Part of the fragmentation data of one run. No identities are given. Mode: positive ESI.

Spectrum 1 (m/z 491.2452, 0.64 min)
491.2421:100 306.1318:41 272.1404:33 241.1705:21 240.1670:89 235.0572:21 222.1588:25 215.1155:16 201.0694:76 200.0869:26 199.1012:18 171.1134:23 169.0960:81 168.1132:16 158.0746:18 143.1203:17 129.1383:38 112.1094:23

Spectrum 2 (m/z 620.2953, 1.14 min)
558.0164:28 541.0071:9 540.0059:100 477.9886:42 475.9925:25 457.9802:6 455.9869:19 415.9713:12 413.9761:14 411.9796:6 393.9697:24 351.9578:10 331.9537:15 289.9437:8 287.9477:6 269.9345:9 248.9804:6 125.9912:8

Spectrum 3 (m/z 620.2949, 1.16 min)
559.0187:7 558.0145:37 541.0105:11 540.0054:100 477.9886:44 475.9925:30 457.9824:9 455.9869:25 415.9716:22 413.9755:18 393.9709:30 351.9590:15 331.9523:14 329.9587:8 290.9284:9 289.9429:10 287.9458:7 269.9374:8

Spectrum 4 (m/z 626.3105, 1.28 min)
624.0310:40 623.0309:100 622.0258:5 559.0163:10 542.0117:6 541.0056:18 540.0143:8 479.9970:4 478.9877:4 477.9854:5 476.9942:7 475.9879:5 457.9765:6 416.9688:4 394.9717:4 393.9715:7 289.9452:5 227.9244:4

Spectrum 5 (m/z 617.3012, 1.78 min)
558.0184:52 549.2885:39 540.0031:100 477.9913:45 455.9880:39 373.1382:44 363.1876:80 327.1328:34 302.0970:94 258.1428:41 258.1071:61 231.0607:55 187.1062:69 187.0697:47 147.1136:44 143.0814:61 129.1011:36 115.0860:58

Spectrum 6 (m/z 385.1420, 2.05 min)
303.1701:3 217.0983:2 181.1039:11 180.1015:100 179.0956:3 162.0902:3 147.0792:2 138.0918:5 125.0775:2 124.0748:15 120.0804:3

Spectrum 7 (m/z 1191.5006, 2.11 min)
1112.5497:5 1111.5437:10 1032.5876:7 1031.5880:11 1014.5795:7 1013.5781:12 517.3010:4 516.2964:15 500.2859:6 499.2906:18 498.2869:56 482.2785:6 481.2803:20 480.2766:72 464.2689:8 463.2693:26 462.2659:100 337.2509:9

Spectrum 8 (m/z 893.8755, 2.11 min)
516.2957:7 500.2883:2 499.2909:6 498.2865:22 482.2795:3 481.2791:14 480.2755:37 464.2675:9 463.2686:29 462.2653:100 338.2558:5 337.2513:23 319.2407:5 227.1409:2 208.0636:4 126.0203:4

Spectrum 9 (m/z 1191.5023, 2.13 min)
1112.5466:4 1111.5431:7 1032.5923:7 1031.5870:11 1014.5858:7 1013.5760:14 517.3005:5 516.2969:16 500.2875:5 499.2893:17 498.2865:60 482.2782:7 481.2804:21 480.2767:76 464.2642:9 463.2702:32 462.2669:100 337.2513:13

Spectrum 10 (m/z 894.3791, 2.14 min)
516.2971:5 499.2879:8 498.2856:26 482.2748:5 481.2780:17 480.2749:46 478.2644:3 464.2658:9 463.2678:32 462.2664:100 460.2592:3 338.2542:7 337.2519:23 319.2418:5 295.2036:3 227.1409:4 199.1465:3 126.0202:5

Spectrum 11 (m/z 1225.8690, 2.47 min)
817.5800:3 392.2868:3 391.2836:15 375.2789:3 374.2769:24 373.2744:100 373.2363:3 356.2664:12 355.2634:54 337.2518:5

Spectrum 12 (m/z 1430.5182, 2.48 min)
819.5845:3 818.5826:7 817.5809:12 392.2873:5 391.2840:20 375.2795:3 374.2756:26 373.2727:100 356.2657:12 355.2621:42 337.2513:5

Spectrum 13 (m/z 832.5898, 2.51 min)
429.2597:11 426.3183:12 425.3031:10 424.3054:22 408.2815:16 407.2783:36 391.2805:21 390.2708:30 389.2680:100 374.2764:13 373.2714:52 372.2601:16 371.2569:55 356.2650:11 355.2626:54 354.2499:24 353.2467:90 335.2357:24

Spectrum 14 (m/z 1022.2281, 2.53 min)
818.5825:3 817.5800:4 392.2870:16 391.2841:64 375.2792:3 374.2765:23 373.2739:100 357.2690:2 356.2661:15 355.2634:64 337.2514:6 159.1166:3

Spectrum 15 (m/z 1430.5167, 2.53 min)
819.5869:4 818.5833:12 817.5809:23 407.2771:2 393.2900:5 392.2874:24 391.2841:100 375.2786:3 374.2763:22 373.2737:98 356.2663:10 355.2628:38 337.2525:3

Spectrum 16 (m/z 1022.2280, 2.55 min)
818.5829:3 817.5795:4 393.2901:2 392.2865:15 391.2838:66 375.2791:3 374.2768:22 373.2739:100 356.2663:15 355.2633:63 337.2521:6 159.1166:2

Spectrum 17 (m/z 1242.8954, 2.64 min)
819.5873:3 818.5836:11 817.5802:20 800.5745:2 799.5702:4 431.2761:4 427.3235:11 426.3210:44 392.2864:2 391.2838:10 375.2794:3 374.2766:20 373.2738:100 356.2658:5 355.2628:19

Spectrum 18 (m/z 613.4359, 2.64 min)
374.2737:23 373.2740:94 356.2625:29 355.2619:100 313.1226:14 307.2167:14 303.1578:15 261.1836:17 233.1589:17 231.1777:17 229.1594:15 187.1491:14 180.1075:16 166.0828:14 164.0692:16 159.1152:41 145.1031:28 119.0862:18

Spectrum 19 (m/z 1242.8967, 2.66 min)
819.5869:5 818.5836:15 817.5800:28 800.5754:3 799.5718:5 449.2847:3 431.2760:18 429.2593:3 427.3236:14 426.3208:56 424.3017:3 392.2882:3 391.2845:11 375.2783:3 374.2767:29 373.2734:100 356.2656:6 355.2626:25

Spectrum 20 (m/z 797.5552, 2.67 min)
390.2705:5 389.2672:21 374.2762:19 373.2730:65 372.2604:5 371.2558:14 357.2744:4 356.2656:26 355.2630:100 354.2498:5 353.2470:18 343.2619:4 337.2513:5 335.2347:5 261.1852:3 247.1684:5 245.1528:4 159.1143:4

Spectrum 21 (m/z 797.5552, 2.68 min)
407.2794:6 390.2684:6 389.2677:32 374.2776:10 373.2724:49 371.2566:21 358.2819:6 357.2765:39 356.2648:22 355.2617:100 354.2507:5 353.2457:20 343.2617:6 337.2500:11 335.2355:6 221.1524:5 213.1636:6 161.1323:8

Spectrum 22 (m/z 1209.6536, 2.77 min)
619.3392:2 618.3318:7 617.3265:23 616.3174:30 615.3151:100 490.2300:3 326.1556:3 325.1516:17 314.1542:5 313.1518:28 202.0843:3

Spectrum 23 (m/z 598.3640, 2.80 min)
470.2629:2 345.1781:2 304.1719:5 303.1695:12 182.1075:3 181.1049:20 180.1022:100 124.0749:3

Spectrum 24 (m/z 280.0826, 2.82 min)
234.0942:20 219.0728:34 218.0620:21 217.0544:33 200.1093:17 193.0519:27 192.0463:100 188.1071:26 186.0861:21 184.0742:17 177.0248:98 173.0834:30 171.1119:17 159.0694:13 158.0924:16 157.0850:16 95.0749:15 89.0406:13

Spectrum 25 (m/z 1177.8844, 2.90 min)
376.2915:6 375.2888:23 359.2841:3 358.2814:24 357.2788:100 339.2676:6

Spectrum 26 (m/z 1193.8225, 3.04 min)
811.0471:3 804.5408:11 803.5394:13 801.5287:5 468.3080:4 431.2755:4 415.2720:5 414.2693:33 413.2654:100 412.2554:6 411.2519:13 393.2947:4 392.2865:9 391.2799:5 374.2886:4 317.1440:3 204.0811:4 106.0697:3

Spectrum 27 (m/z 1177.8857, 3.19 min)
787.5977:5 786.5958:22 785.5928:29 768.5834:3 767.5806:7 393.2992:5 376.2926:12 375.2900:58 359.2849:7 358.2833:72 358.2470:3 357.9003:5 357.2800:100 340.2719:3 339.2687:14

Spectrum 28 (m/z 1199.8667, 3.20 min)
809.5795:2 808.5748:7 807.5724:13 434.2951:5 433.2919:21 417.2881:3 416.2853:23 415.2823:100

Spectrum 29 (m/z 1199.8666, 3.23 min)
808.5751:8 807.5726:14 434.2956:6 433.2924:20 417.2876:3 416.2852:24 415.2821:100

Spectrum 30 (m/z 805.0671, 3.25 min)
608.9171:3 608.4163:3 434.2935:3 433.2919:26 416.2848:16 415.2817:100 414.2693:9 413.2651:42 410.3226:3 375.2880:3 374.2761:2 359.2860:3 358.2812:13 357.2779:44 356.2651:3 355.2598:3 339.2676:3

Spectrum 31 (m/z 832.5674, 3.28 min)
445.2198:5 443.3105:5 441.2736:22 440.2762:54 438.2705:5 437.1869:6 423.2672:11 422.2650:25 385.3130:6 379.2246:11 367.2994:5 357.2770:6 300.2596:19 299.2570:100 229.0510:5 216.0624:5 198.0554:5 155.0089:9

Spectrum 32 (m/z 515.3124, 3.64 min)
478.3294:4 460.2508:13 459.2466:100 415.2200:3 314.2758:4 313.2718:28 240.0967:3 216.9779:4 184.0731:4 176.9898:2 164.9917:3 146.9804:25 104.1065:39

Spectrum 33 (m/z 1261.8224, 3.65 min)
1015.6506:5 1014.6506:25 1013.6547:34 1011.6587:5 1011.1458:9 1010.6440:8 520.3208:8 519.3247:33 518.3212:100 515.3162:4 511.3601:4 510.3591:5 497.3399:8 496.3383:17 460.2523:9 459.2472:30 184.0729:12 104.1063:48

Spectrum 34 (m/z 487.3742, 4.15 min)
487.3759:100 450.1275:7 345.1957:9 333.2155:8 322.7737:7 322.2909:9 319.2060:8 317.2060:7 261.1563:8 224.0261:7 219.1116:8 215.1166:7 205.1396:7 195.7852:8 179.0505:7 101.0124:7 96.0766:8 95.0896:8

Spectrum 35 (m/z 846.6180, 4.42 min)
548.3566:6 547.3553:27 546.3517:100 489.2824:3 488.2804:15 487.2797:70 146.9821:4 105.1101:2 104.1064:34

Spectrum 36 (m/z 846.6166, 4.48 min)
548.3576:6 547.3550:29 546.3509:100 489.2864:5 488.2822:21 487.2778:91 341.3029:5 215.1006:2 184.0727:2 146.9812:9 105.1071:3 104.1063:44 86.0971:4

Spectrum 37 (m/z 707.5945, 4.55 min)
676.7955:4 349.2144:4 335.2493:5 324.2556:19 323.2551:100 322.2552:6 321.2379:5 270.1990:4 234.1498:4 208.0621:4 185.0792:7 184.0737:81 109.1008:7 107.0854:4 104.1031:4 98.9872:4 86.0959:4 80.9523:4

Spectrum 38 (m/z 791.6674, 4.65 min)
788.6097:5 426.3398:11 425.3377:30 408.3298:12 407.3281:42 355.3179:4 186.0774:2 185.0767:11 184.0733:100 133.0845:4 125.0013:4 86.0970:2

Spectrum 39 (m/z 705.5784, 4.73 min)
703.4496:3 324.2484:3 323.2820:4 323.2495:5 322.2429:29 321.2396:100 317.2048:2 299.2432:3 278.2849:2 206.1363:3 189.0975:3 185.0784:6 184.0732:100 183.9883:3 143.9417:3 135.0939:3 124.9988:7 86.0953:4

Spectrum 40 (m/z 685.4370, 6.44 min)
685.4329:100 682.5917:11 640.4380:12 574.3975:9 563.3651:11 491.3531:12 433.2087:10 357.2124:9 320.1819:9 300.2982:16 282.2845:16 276.1599:10 265.2467:11 255.1639:9 231.0885:10 217.0453:25 184.0745:32 177.1082:9

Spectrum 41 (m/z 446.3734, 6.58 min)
430.3796:4 429.3698:9 428.3651:44 427.3520:5 206.1271:5 205.1236:17 191.1068:11 189.1275:4 189.0914:4 177.0907:7 166.0939:8 165.0909:100 164.0827:36 163.1105:4 149.0962:8 137.0958:4 121.0659:4 109.0989:5

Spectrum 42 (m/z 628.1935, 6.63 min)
430.0937:15 374.0774:13 371.0981:15 359.0289:25 356.0672:29 355.0705:100 341.0131:13 303.0173:26 299.0604:49 285.0101:45 281.0533:26 268.9807:22 226.0442:12 225.0398:21 223.0612:57 223.0124:15 187.1129:15 167.0541:20

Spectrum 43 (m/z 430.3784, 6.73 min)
430.3795:11 219.1420:4 205.1234:12 201.1663:3 191.1031:5 177.0901:7 176.0803:4 175.1115:4 166.0937:13 165.0900:100 164.0829:32 163.1120:5 151.0750:3 149.0954:4 137.0956:7 121.0641:5 119.0818:3 95.0850:3

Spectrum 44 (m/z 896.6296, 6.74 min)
573.5273:21 572.5252:46 555.5200:29 555.4500:13 554.5150:100 554.4298:13 537.5117:10 536.5031:13 518.4944:13 506.4957:18 300.2937:20 300.2552:12 282.2781:48 272.2648:11 264.2665:22 248.2512:9 175.1448:10 91.0364:10

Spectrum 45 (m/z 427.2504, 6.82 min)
427.2468:37 281.0712:17 247.0124:66 233.9964:19 232.9976:74 231.0170:21 229.0013:31 217.0019:27 214.9861:27 213.0065:30 205.1203:17 197.0105:27 180.9801:22 179.0023:27 177.0912:22 165.0911:100 164.9862:23 164.0853:30

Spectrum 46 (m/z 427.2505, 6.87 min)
265.0788:11 247.0121:43 232.9970:29 230.9784:12 230.0033:12 217.0053:11 216.9813:12 214.9940:11 213.0008:16 205.1190:22 198.9907:17 197.0110:24 191.1079:17 179.0010:15 177.0916:12 175.1114:22 165.0904:100 164.0814:25

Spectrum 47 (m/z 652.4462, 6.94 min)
649.5664:4 595.3992:5 437.3106:6 436.3048:31 435.3003:75 367.2862:5 337.2286:4 298.2160:5 280.0618:4 264.2683:13 252.2562:5 219.1561:15 218.1525:100 209.1235:5 199.1490:5 149.0805:4 144.9302:4 123.1207:4

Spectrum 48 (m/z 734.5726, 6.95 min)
572.5104:7 555.5171:9 554.5112:40 536.5038:6 394.0083:6 318.2960:7 300.2893:17 283.2886:8 282.2799:33 270.2777:6 265.2715:9 265.2472:8 264.2673:13 234.1499:6 185.0758:8 184.0732:100 184.0304:7 177.1081:7

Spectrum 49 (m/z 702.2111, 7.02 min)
430.0843:20 429.0873:36 373.0783:27 371.1010:24 360.0278:27 359.0284:52 357.0697:20 356.0688:42 355.0686:100 341.0174:17 303.0188:22 300.0610:25 299.0621:59 285.0078:37 281.0484:16 225.0413:32 223.0630:87 167.0555:30

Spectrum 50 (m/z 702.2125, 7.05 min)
429.0902:33 371.1017:24 360.0263:19 359.0292:58 356.0710:30 355.0695:100 341.0136:20 301.0591:18 300.0615:26 299.0619:87 286.0125:20 285.0093:40 281.0511:21 267.0023:18 225.0437:30 223.0631:74 184.0739:23 167.0554:21

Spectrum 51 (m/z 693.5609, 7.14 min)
693.5618:100 691.5447:9 690.9709:16 621.4083:10 601.7377:11 567.3037:10 512.2532:9 403.3121:9 333.1926:9 267.1180:9 264.2739:31 254.2549:10 184.0724:23 175.1103:9 137.1012:11 119.0820:9 118.9712:8 108.0872:10

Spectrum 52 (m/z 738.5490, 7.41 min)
738.5470:100 735.5136:8 692.4584:7 621.4266:7 583.0106:6 505.2849:6 483.7949:9 447.2942:4 348.2515:8 233.1739:7 205.1341:7 185.0720:7 184.0743:17 184.0197:7 175.1349:7 157.1170:5 133.1039:7 98.0701:7

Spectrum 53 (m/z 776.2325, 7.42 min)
429.0884:21 373.0794:31 372.1034:19 371.0993:50 360.0323:19 359.0281:78 357.0695:19 356.0682:58 355.0684:100 341.0164:17 300.0605:32 299.0614:82 285.0098:33 281.0516:20 266.9936:21 225.0423:31 223.0638:68 167.0565:44

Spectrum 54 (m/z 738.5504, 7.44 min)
738.5497:100 735.5381:9 735.4873:9 679.4471:8 583.9257:10 387.2318:8 379.2441:8 335.2502:9 310.3146:8 292.3005:9 233.1780:8 184.0752:25 177.1107:8 175.1317:16 164.0162:8 161.1015:9 99.0430:9 81.0708:9

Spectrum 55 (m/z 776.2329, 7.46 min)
429.0866:33 373.0826:20 371.0996:27 361.0280:16 360.0299:22 359.0299:57 357.0675:30 356.0697:64 355.0712:100 300.0595:14 299.0615:70 297.0871:16 285.0110:21 268.9808:14 225.0448:20 224.0647:14 223.0642:42 167.0562:28

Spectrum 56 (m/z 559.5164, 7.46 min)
559.5187:100 284.2773:9 283.2815:5 267.2999:12 266.2813:7 265.2343:9 140.9002:8

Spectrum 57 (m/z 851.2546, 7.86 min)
429.0880:25 375.0744:16 374.0781:15 373.0811:20 372.1025:22 371.1031:44 361.0340:18 360.0261:16 359.0271:57 357.0626:13 356.0718:39 355.0703:100 300.0580:29 299.0613:57 285.0089:22 281.0521:14 239.1009:18 223.0633:41

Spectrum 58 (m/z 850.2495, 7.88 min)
445.1136:17 431.0796:16 430.0916:19 374.0816:18 373.0898:19 372.1015:22 371.0999:28 360.0296:14 359.0272:67 357.0639:23 356.0693:16 355.0692:100 301.0655:17 300.0595:19 299.0587:45 297.0772:17 285.0115:20 223.0625:66

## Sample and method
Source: Mus musculus
Mass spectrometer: impact
Genotype: ApoE knockout
Material: feces
Project: ApoE-Knockout Mice Hypoxia Antibiotics
